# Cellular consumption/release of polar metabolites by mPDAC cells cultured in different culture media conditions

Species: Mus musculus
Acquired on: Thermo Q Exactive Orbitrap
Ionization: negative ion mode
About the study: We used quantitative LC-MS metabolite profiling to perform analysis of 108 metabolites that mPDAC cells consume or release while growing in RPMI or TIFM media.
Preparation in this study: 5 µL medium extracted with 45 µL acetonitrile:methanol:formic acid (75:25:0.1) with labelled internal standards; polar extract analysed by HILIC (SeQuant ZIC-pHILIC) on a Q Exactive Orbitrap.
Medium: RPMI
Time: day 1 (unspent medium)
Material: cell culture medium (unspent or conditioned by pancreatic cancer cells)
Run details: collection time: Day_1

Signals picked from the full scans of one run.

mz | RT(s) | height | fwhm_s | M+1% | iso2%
685.195 | 541 | 9.7e4 | 10 | - | -
203.094 | 541 | 7.5e4 | 7 | - | -
329.155 | 541 | 6.9e4 | 6 | - | -
285.047 | 541 | 5.1e4 | 7 | - | -
101.025 | 541 | 5.1e4 | 12 | - | -
206.222 | 541 | 4.2e4 | 8 | - | -
138.876 | 541 | 3.4e4 | 10 | - | -
193.817 | 541 | 3.0e4 | 7 | - | -
157.038 | 542 | 1.8e5 | 10 | - | -
252.069 | 542 | 1.1e5 | 10 | - | -
136.864 | 542 | 1.1e5 | 17 | - | -
131.958 | 542 | 1.0e5 | 11 | - | -
98.957 | 542 | 9.9e4 | 18 | - | -
424.064 | 542 | 9.1e4 | 8 | - | -
365.891 | 542 | 8.6e4 | 17 | - | -
335.904 | 542 | 8.2e4 | 10 | - | -
275.100 | 542 | 7.3e4 | 6 | - | -
234.058 | 542 | 6.7e4 | 10 | - | -
224.296 | 542 | 4.6e4 | 7 | - | -
271.399 | 542 | 3.1e4 | 6 | - | -
116.026 | 542 | 2.5e4 | 14 | - | -
390.889 | 543 | 1.8e5 | 12 | 34 | 79
208.928 | 543 | 1.5e5 | 13 | - | -
266.806 | 543 | 9.0e4 | 17 | - | -
219.047 | 543 | 8.8e4 | 12 | - | -
132.901 | 543 | 8.5e4 | 24 | - | -
424.053 | 543 | 8.1e4 | 6 | - | -
210.923 | 543 | 8.1e4 | 10 | - | -
212.841 | 543 | 8.0e4 | 16 | - | -
193.015 | 543 | 5.2e4 | 10 | - | -
85.201 | 543 | 4.6e4 | 7 | - | -
176.458 | 543 | 4.5e4 | 23 | - | -
205.874 | 543 | 4.4e4 | 27 | - | -
136.937 | 543 | 4.3e4 | 13 | - | -
115.004 | 543 | 4.2e4 | 14 | - | -
85.224 | 543 | 3.9e4 | 7 | - | -
74.236 | 543 | 2.6e4 | 10 | - | -
268.803 | 545 | 2.1e5 | 13 | - | -
270.800 | 545 | 1.3e5 | 11 | - | -
234.932 | 545 | 1.2e5 | 11 | - | -
74.962 | 545 | 1.0e5 | 16 | - | -
316.083 | 545 | 1.0e5 | 13 | - | -
434.896 | 545 | 8.2e4 | 11 | - | -
159.611 | 545 | 7.7e4 | 11 | - | -
118.952 | 545 | 7.3e4 | 23 | - | -
464.258 | 545 | 6.4e4 | 12 | - | -
440.875 | 545 | 6.3e4 | 8 | - | -
158.588 | 545 | 5.0e4 | 19 | - | -
137.996 | 545 | 4.6e4 | 10 | - | -
227.528 | 545 | 3.8e4 | 11 | - | -
98.959 | 546 | 1.4e5 | 15 | - | -
162.840 | 546 | 1.2e5 | 17 | - | -
251.947 | 546 | 1.1e5 | 8 | - | -
334.915 | 546 | 1.0e5 | 10 | - | -
668.157 | 546 | 9.5e4 | 8 | 78 | -
154.882 | 546 | 8.6e4 | 14 | - | -
753.669 | 546 | 8.3e4 | 16 | - | -
380.909 | 546 | 7.3e4 | 10 | - | -
250.851 | 546 | 6.9e4 | 24 | - | -
168.752 | 546 | 5.5e4 | 30 | - | -
129.040 | 546 | 5.4e4 | 6 | - | -
79.106 | 546 | 5.0e4 | 31 | - | -
157.909 | 546 | 4.8e4 | 7 | - | -
414.878 | 546 | 4.6e4 | 10 | - | -
85.208 | 546 | 3.2e4 | 16 | - | -
210.844 | 547 | 1.7e5 | 16 | - | -
254.940 | 547 | 1.7e5 | 8 | - | -
159.553 | 547 | 1.6e5 | 12 | - | -
638.202 | 547 | 1.2e5 | 13 | - | -
253.943 | 547 | 1.1e5 | 8 | - | -
197.959 | 547 | 1.0e5 | 12 | - | -
423.940 | 547 | 7.9e4 | 26 | - | -
201.804 | 547 | 7.7e4 | 24 | - | -
155.912 | 547 | 6.4e4 | 7 | - | -
188.418 | 547 | 6.3e4 | 23 | - | -
221.008 | 547 | 5.7e4 | 26 | - | -
144.137 | 547 | 5.6e4 | 27 | - | -
159.067 | 547 | 5.5e4 | 7 | - | -
138.042 | 547 | 5.4e4 | 10 | - | -
165.602 | 547 | 5.4e4 | 21 | - | -
272.797 | 547 | 4.9e4 | 12 | - | -
71.795 | 547 | 4.2e4 | 10 | - | -
76.960 | 547 | 4.1e4 | 12 | - | -
74.843 | 547 | 3.9e4 | 39 | - | -
78.766 | 547 | 3.4e4 | 19 | - | -
159.554 | 548 | 1.7e5 | 6 | - | -
74.941 | 548 | 1.4e5 | 8 | - | -
246.059 | 548 | 1.3e5 | 12 | - | -
220.015 | 548 | 7.6e4 | 15 | - | -
145.052 | 548 | 7.1e4 | 11 | - | -
174.965 | 548 | 6.6e4 | 8 | - | -
275.937 | 548 | 6.5e4 | 12 | - | -
97.521 | 548 | 5.8e4 | 5 | - | -
119.312 | 548 | 5.2e4 | 30 | - | -
109.794 | 548 | 4.8e4 | 30 | - | -
121.034 | 549 | 1.4e5 | 10 | - | -
115.004 | 549 | 1.1e5 | 11 | - | -
294.402 | 549 | 9.3e4 | 15 | - | -
98.961 | 549 | 9.3e4 | 8 | - | -
98.955 | 549 | 7.8e4 | 16 | - | -
159.494 | 549 | 6.9e4 | 13 | - | -
94.773 | 549 | 6.8e4 | 13 | - | -
216.295 | 549 | 6.8e4 | 25 | - | -
128.692 | 549 | 6.2e4 | 25 | - | -
115.954 | 549 | 6.0e4 | 5 | - | -
92.471 | 549 | 5.7e4 | 39 | - | -
74.210 | 549 | 5.6e4 | 14 | - | -
108.137 | 549 | 5.5e4 | 23 | - | -
192.244 | 549 | 5.4e4 | 21 | - | -
74.225 | 549 | 5.2e4 | 18 | - | -
312.353 | 549 | 5.1e4 | 27 | - | -
264.922 | 549 | 4.6e4 | 15 | - | -
86.409 | 549 | 4.4e4 | 24 | - | -
82.637 | 549 | 4.2e4 | 20 | - | -
160.843 | 551 | 1.3e5 | 16 | - | -
121.984 | 551 | 8.7e4 | 11 | - | -
753.657 | 551 | 8.4e4 | 21 | - | -
666.994 | 551 | 7.8e4 | 7 | - | -
469.738 | 551 | 6.8e4 | 16 | - | -
85.189 | 551 | 6.5e4 | 7 | - | -
523.384 | 551 | 6.0e4 | 20 | - | -
384.522 | 551 | 5.5e4 | 32 | - | -
287.173 | 551 | 5.4e4 | 22 | - | -
80.141 | 551 | 5.4e4 | 11 | - | -
162.539 | 551 | 5.3e4 | 24 | - | -
152.924 | 551 | 4.8e4 | 25 | - | -
85.185 | 551 | 4.7e4 | 12 | - | -
81.552 | 551 | 4.5e4 | 27 | - | -
87.592 | 551 | 4.5e4 | 18 | - | -
329.088 | 551 | 4.5e4 | 15 | - | -
74.203 | 551 | 3.8e4 | 17 | - | -
82.274 | 551 | 3.5e4 | 18 | - | -
119.986 | 552 | 2.0e5 | 13 | - | -
150.888 | 552 | 1.8e5 | 17 | - | -
159.613 | 552 | 8.3e4 | 23 | - | -
159.497 | 552 | 8.0e4 | 9 | - | -
168.838 | 552 | 7.1e4 | 12 | - | -
159.560 | 552 | 7.1e4 | 17 | - | -
469.731 | 552 | 7.0e4 | 23 | - | -
350.360 | 552 | 7.0e4 | 37 | - | -
88.005 | 552 | 6.5e4 | 29 | - | -
211.733 | 552 | 6.0e4 | 17 | - | -
85.186 | 552 | 5.9e4 | 18 | - | -
74.204 | 552 | 5.9e4 | 7 | - | -
184.704 | 552 | 5.5e4 | 23 | - | -
121.235 | 552 | 5.2e4 | 13 | - | -
136.086 | 552 | 5.1e4 | 26 | - | -
85.250 | 552 | 5.1e4 | 20 | - | -
74.207 | 552 | 4.7e4 | 15 | - | -
395.751 | 552 | 4.7e4 | 19 | - | -
81.197 | 552 | 4.3e4 | 20 | - | -
75.796 | 552 | 3.5e4 | 17 | - | -
282.035 | 553 | 1.8e5 | 13 | - | -
135.896 | 553 | 1.6e5 | 23 | - | -
159.556 | 553 | 1.6e5 | 12 | - | -
638.218 | 553 | 1.3e5 | 13 | - | -
169.835 | 553 | 1.3e5 | 11 | - | -
396.986 | 553 | 1.2e5 | 11 | - | -
208.847 | 553 | 1.1e5 | 17 | - | -
241.031 | 553 | 9.3e4 | 8 | - | -
335.084 | 553 | 8.9e4 | 7 | - | -
269.129 | 553 | 7.7e4 | 5 | - | -
152.873 | 553 | 7.6e4 | 19 | - | -
256.743 | 553 | 7.2e4 | 20 | - | -
360.013 | 553 | 6.6e4 | 14 | - | -
325.029 | 553 | 6.4e4 | 6 | - | -
360.116 | 553 | 5.7e4 | 13 | - | -
898.730 | 553 | 5.5e4 | 12 | - | -
232.614 | 553 | 5.5e4 | 54 | - | -
146.692 | 553 | 5.3e4 | 21 | - | -
98.981 | 553 | 5.3e4 | 7 | - | -
320.558 | 553 | 5.1e4 | 19 | - | -
197.527 | 553 | 5.1e4 | 30 | - | -
74.531 | 553 | 4.6e4 | 20 | - | -
74.222 | 553 | 3.8e4 | 26 | - | -
90.447 | 553 | 3.7e4 | 11 | - | -
73.909 | 553 | 3.4e4 | 8 | - | -
217.020 | 554 | 2.1e5 | 27 | - | -
135.069 | 554 | 2.1e5 | 14 | - | -
258.984 | 554 | 1.6e5 | 14 | - | -
252.102 | 554 | 8.4e4 | 6 | - | -
222.048 | 554 | 8.2e4 | 25 | - | -
423.933 | 554 | 8.0e4 | 12 | - | -
245.159 | 554 | 6.2e4 | 9 | - | -
506.352 | 554 | 6.1e4 | 23 | - | -
149.316 | 554 | 5.6e4 | 21 | - | -
301.903 | 554 | 5.6e4 | 30 | - | -
88.799 | 554 | 5.3e4 | 15 | - | -
107.594 | 554 | 5.2e4 | 27 | - | -
152.011 | 554 | 5.0e4 | 7 | - | -
173.091 | 554 | 5.0e4 | 19 | - | -
85.194 | 554 | 4.4e4 | 11 | - | -
75.477 | 554 | 4.2e4 | 19 | - | -
94.328 | 554 | 3.6e4 | 21 | - | -
260.982 | 555 | 1.6e5 | 20 | - | -
150.891 | 555 | 1.1e5 | 30 | - | -
166.027 | 555 | 1.0e5 | 21 | - | -
397.096 | 555 | 1.0e5 | 18 | - | -
523.368 | 555 | 6.1e4 | 11 | - | -
823.958 | 555 | 6.0e4 | 9 | - | -
74.219 | 555 | 4.8e4 | 15 | - | -
171.833 | 557 | 1.1e5 | 12 | - | -
96.985 | 557 | 1.1e5 | 16 | - | -
115.959 | 557 | 6.1e4 | 11 | - | -
586.769 | 557 | 4.9e4 | 11 | - | -
237.872 | 557 | 4.4e4 | 51 | - | -
167.001 | 557 | 4.3e4 | 6 | - | -
179.924 | 557 | 4.3e4 | 20 | - | -
73.602 | 557 | 3.5e4 | 18 | - | -
145.015 | 557 | 3.4e4 | 15 | - | -
116.973 | 558 | 6.3e4 | 14 | - | -
214.986 | 558 | 4.9e4 | 16 | - | -
94.203 | 558 | 4.3e4 | 5 | - | -
141.648 | 558 | 3.4e4 | 11 | - | -
257.821 | 559 | 2.1e5 | 8 | - | -
255.824 | 559 | 2.0e5 | 8 | - | -
284.064 | 559 | 8.9e4 | 36 | - | -
215.080 | 559 | 6.5e4 | 11 | - | -
172.832 | 559 | 5.8e4 | 9 | - | -
259.818 | 559 | 5.6e4 | 7 | - | -
159.552 | 559 | 5.4e4 | 7 | - | -
128.973 | 559 | 4.3e4 | 19 | - | -
152.888 | 559 | 3.6e4 | 8 | - | -
306.102 | 559 | 3.3e4 | 11 | - | -
97.989 | 559 | 3.3e4 | 43 | - | -
201.636 | 559 | 3.0e4 | 18 | - | -
137.025 | 559 | 2.8e4 | 11 | - | -
217.023 | 560 | 1.7e5 | 7 | - | -
403.085 | 560 | 1.3e5 | 33 | - | -
74.025 | 560 | 1.2e5 | 12 | - | -
215.059 | 560 | 9.8e4 | 12 | - | -
865.164 | 560 | 6.1e4 | 36 | - | -
80.141 | 560 | 2.8e4 | 7 | - | -
103.898 | 560 | 2.7e4 | 24 | - | -
86.022 | 560 | 2.7e4 | 29 | - | -
215.069 | 561 | 9.7e4 | 12 | - | -
217.000 | 561 | 8.6e4 | 9 | - | -
215.011 | 561 | 8.0e4 | 9 | - | -
159.080 | 561 | 6.4e4 | 13 | - | -
340.978 | 561 | 5.6e4 | 8 | - | -
256.238 | 561 | 4.1e4 | 12 | - | -
90.972 | 561 | 4.1e4 | 13 | - | -
72.391 | 561 | 2.7e4 | 13 | - | -
109.239 | 561 | 2.7e4 | 21 | - | -
212.023 | 562 | 9.7e4 | 11 | - | -
335.054 | 562 | 5.1e4 | 5 | - | -
180.068 | 562 | 3.8e4 | 11 | - | -
85.199 | 562 | 3.6e4 | 6 | - | -
160.063 | 562 | 2.6e4 | 14 | - | -
87.592 | 562 | 2.5e4 | 16 | - | -
115.943 | 562 | 2.2e4 | 9 | - | -
74.025 | 564 | 9.9e4 | 4 | - | -
215.014 | 564 | 7.4e4 | 7 | - | -
129.057 | 564 | 5.6e4 | 47 | - | -
402.088 | 564 | 4.6e4 | 12 | - | -
256.743 | 564 | 4.1e4 | 38 | - | -
176.995 | 564 | 3.9e4 | 19 | - | -
417.081 | 564 | 2.7e4 | 9 | - | -
94.978 | 565 | 1.2e5 | 12 | - | -
215.008 | 565 | 1.2e5 | 14 | - | -
176.045 | 565 | 8.0e4 | 18 | - | -
83.014 | 565 | 7.1e4 | 8 | - | -
190.040 | 565 | 6.2e4 | 12 | - | -
155.060 | 565 | 4.9e4 | 12 | - | -
78.090 | 565 | 2.8e4 | 12 | - | -
74.237 | 565 | 2.8e4 | 12 | - | -
668.104 | 566 | 4.8e4 | 8 | - | -
668.135 | 566 | 4.2e4 | 11 | - | -
464.210 | 566 | 3.7e4 | 9 | - | -
137.987 | 566 | 3.6e4 | 14 | - | -
138.036 | 566 | 2.5e4 | 15 | - | -
98.824 | 566 | 2.1e4 | 7 | - | -
340.148 | 567 | 1.6e5 | 15 | - | -
136.052 | 567 | 6.1e4 | 18 | - | -
214.076 | 567 | 4.3e4 | 12 | - | -
223.058 | 567 | 3.4e4 | 8 | - | -
237.016 | 568 | 7.5e4 | 25 | - | -
340.997 | 568 | 4.2e4 | 12 | - | -
167.034 | 568 | 3.6e4 | 9 | - | -
115.980 | 568 | 3.6e4 | 14 | - | -
187.043 | 568 | 3.4e4 | 12 | - | -
85.204 | 568 | 3.3e4 | 18 | - | -
215.004 | 569 | 1.7e5 | 21 | - | -
215.061 | 569 | 1.4e5 | 6 | - | -
83.014 | 569 | 8.4e4 | 11 | - | -
424.094 | 569 | 8.3e4 | 8 | - | -
638.228 | 569 | 7.8e4 | 9 | - | -
94.971 | 569 | 6.2e4 | 38 | - | -
91.029 | 569 | 5.5e4 | 33 | - | -
668.614 | 569 | 5.1e4 | 8 | - | -
115.982 | 569 | 3.9e4 | 7 | - | -
85.205 | 569 | 3.7e4 | 12 | - | -
98.792 | 569 | 3.5e4 | 15 | - | -
89.017 | 569 | 3.3e4 | 9 | - | -
156.068 | 569 | 3.3e4 | 12 | - | -
155.718 | 569 | 3.1e4 | 19 | - | -
395.754 | 569 | 2.9e4 | 11 | - | -
125.901 | 569 | 2.9e4 | 9 | - | -
318.098 | 569 | 2.8e4 | 5 | - | -
74.201 | 569 | 2.4e4 | 11 | - | -
217.042 | 571 | 9.8e4 | 21 | - | -
326.125 | 571 | 9.6e4 | 9 | - | -
98.815 | 571 | 4.6e4 | 18 | - | -
384.525 | 571 | 4.5e4 | 20 | - | -
188.486 | 571 | 3.6e4 | 8 | - | -
329.088 | 571 | 3.1e4 | 7 | - | -
98.025 | 571 | 3.1e4 | 19 | - | -
215.064 | 572 | 2.0e5 | 27 | - | -
123.049 | 572 | 1.1e5 | 13 | - | -
212.056 | 572 | 6.4e4 | 12 | - | -
335.088 | 572 | 5.5e4 | 7 | - | -
174.018 | 572 | 4.8e4 | 12 | - | -
227.528 | 572 | 3.0e4 | 15 | - | -
112.041 | 572 | 2.9e4 | 11 | - | -
89.032 | 572 | 2.9e4 | 9 | - | -
102.028 | 573 | 1.5e5 | 21 | - | -
268.097 | 573 | 1.3e5 | 11 | - | -
88.041 | 573 | 1.3e5 | 13 | - | -
179.049 | 573 | 8.2e4 | 15 | - | -
134.037 | 573 | 7.5e4 | 14 | - | -
73.030 | 573 | 7.5e4 | 22 | - | -
125.002 | 573 | 7.2e4 | 8 | - | -
662.408 | 573 | 4.8e4 | 11 | - | -
350.365 | 573 | 4.6e4 | 7 | - | -
586.760 | 573 | 4.0e4 | 13 | - | -
469.737 | 573 | 3.6e4 | 16 | - | -
90.019 | 573 | 3.5e4 | 19 | - | -
224.314 | 573 | 3.2e4 | 8 | - | -
117.436 | 573 | 3.1e4 | 28 | - | -
115.977 | 573 | 3.0e4 | 21 | - | -
141.992 | 574 | 8.8e4 | 15 | - | -
462.100 | 574 | 8.7e4 | 19 | - | -
332.099 | 574 | 7.0e4 | 11 | - | -
206.057 | 574 | 6.3e4 | 32 | - | -
316.137 | 574 | 5.5e4 | 11 | - | -
523.384 | 574 | 4.9e4 | 13 | - | -
464.154 | 574 | 4.7e4 | 12 | - | -
171.067 | 574 | 4.6e4 | 12 | - | -
271.418 | 574 | 4.4e4 | 8 | - | -
115.969 | 574 | 4.0e4 | 9 | - | -
159.031 | 574 | 3.7e4 | 9 | - | -
71.795 | 574 | 3.3e4 | 20 | - | -
137.972 | 574 | 3.3e4 | 12 | - | -
436.947 | 574 | 3.2e4 | 12 | - | -
133.056 | 574 | 3.1e4 | 6 | - | -
85.193 | 574 | 2.9e4 | 19 | - | -
157.125 | 574 | 2.8e4 | 11 | - | -
74.195 | 574 | 2.2e4 | 8 | - | -
123.903 | 575 | 1.1e5 | 143 | - | -
132.924 | 575 | 6.8e4 | 22 | - | -
195.052 | 575 | 3.2e4 | 9 | - | -
111.021 | 575 | 3.0e4 | 22 | - | -
96.985 | 577 | 1.3e5 | 102 | - | -
276.104 | 577 | 9.2e4 | 11 | - | -
215.014 | 577 | 5.6e4 | 8 | - | -
94.991 | 577 | 5.0e4 | 18 | - | -
179.079 | 577 | 4.7e4 | 12 | - | -
135.046 | 577 | 4.4e4 | 31 | - | -
143.109 | 577 | 3.3e4 | 8 | - | -
146.692 | 577 | 3.1e4 | 40 | - | -
72.690 | 577 | 2.8e4 | 34 | - | -
94.985 | 578 | 1.1e5 | 13 | - | -
321.083 | 578 | 5.4e4 | 15 | - | -
115.004 | 578 | 5.1e4 | 9 | - | -
195.081 | 578 | 4.9e4 | 11 | - | -
138.029 | 578 | 4.4e4 | 11 | - | -
137.982 | 578 | 3.9e4 | 9 | - | -
99.009 | 578 | 3.8e4 | 31 | - | -
173.959 | 578 | 3.7e4 | 24 | - | -
74.233 | 578 | 3.1e4 | 22 | - | -
103.041 | 578 | 2.9e4 | 9 | - | -
165.042 | 579 | 1.2e5 | 11 | - | -
115.041 | 579 | 9.4e4 | 76 | - | -
116.929 | 579 | 8.0e4 | 24 | - | -
569.155 | 579 | 6.8e4 | 14 | - | -
97.030 | 579 | 5.8e4 | 15 | - | -
89.028 | 579 | 5.4e4 | 6 | - | -
203.019 | 579 | 5.3e4 | 16 | - | -
275.120 | 579 | 5.2e4 | 13 | - | -
215.010 | 579 | 4.7e4 | 8 | - | -
213.065 | 579 | 4.6e4 | 25 | - | -
244.966 | 579 | 4.5e4 | 25 | - | -
105.039 | 580 | 1.6e5 | 29 | - | -
149.056 | 580 | 1.3e5 | 25 | - | -
153.018 | 580 | 1.3e5 | 19 | - | -
85.013 | 580 | 9.5e4 | 258 | - | -
360.013 | 580 | 8.6e4 | 22 | - | -
385.119 | 580 | 8.4e4 | 18 | - | -
245.029 | 580 | 6.7e4 | 27 | - | -
299.100 | 580 | 5.7e4 | 12 | - | -
215.057 | 580 | 4.6e4 | 9 | - | -
211.733 | 580 | 3.3e4 | 31 | - | -
81.035 | 580 | 3.1e4 | 12 | - | -
154.948 | 580 | 2.8e4 | 7 | - | -
381.104 | 581 | 2.0e5 | 16 | - | -
201.040 | 581 | 1.9e5 | 22 | - | -
239.025 | 581 | 1.4e5 | 23 | - | -
204.058 | 581 | 1.3e5 | 32 | - | -
194.047 | 581 | 1.3e5 | 11 | - | -
159.555 | 581 | 1.0e5 | 19 | - | -
